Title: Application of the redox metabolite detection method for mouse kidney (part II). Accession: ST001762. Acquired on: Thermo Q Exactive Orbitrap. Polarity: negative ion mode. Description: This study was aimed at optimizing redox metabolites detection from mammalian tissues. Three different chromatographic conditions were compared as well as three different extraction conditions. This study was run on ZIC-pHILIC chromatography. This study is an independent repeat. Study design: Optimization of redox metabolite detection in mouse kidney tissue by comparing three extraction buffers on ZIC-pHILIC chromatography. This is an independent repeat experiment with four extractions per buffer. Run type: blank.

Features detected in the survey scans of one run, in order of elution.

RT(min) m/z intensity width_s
0.06 242.176 3.2e4 10
0.08 144.992 3.1e4 6
0.10 219.940 3.2e4 24
0.10 227.129 2.8e4 5
0.10 142.015 2.6e4 12
0.13 163.077 3.4e4 24
0.13 312.011 2.7e4 6
0.13 201.077 2.5e4 7
0.15 269.212 3.5e4 6
0.15 187.061 2.7e4 10
0.20 179.056 3.8e4 10
0.20 232.925 3.7e4 4
0.20 321.211 2.7e4 7
0.20 293.143 2.4e4 6
0.23 103.004 3.4e4 6
0.23 200.998 3.1e4 6
0.23 464.862 2.7e4 16
0.23 139.077 2.5e4 13
0.25 159.103 3.9e4 16
0.25 120.972 3.5e4 28
0.25 196.011 3.2e4 7
0.25 502.847 2.6e4 7
0.28 150.002 5.3e4 21
0.28 94.984 5.1e4 22
0.28 96.009 3.1e4 49
0.28 274.881 2.9e4 10
0.28 262.907 2.6e4 6
0.28 213.150 2.5e4 12
0.30 314.887 4.1e4 7
0.30 206.163 3.4e4 19
0.30 153.092 3.3e4 16
0.30 381.232 2.4e4 4
0.33 227.129 3.1e4 13
0.35 170.028 3.1e4 13
0.35 138.910 2.7e4 10
0.38 94.977 5.5e4 9
0.38 153.997 3.3e4 13
0.40 125.900 3.9e4 18
0.40 277.145 3.5e4 6
0.43 358.881 3.5e4 13
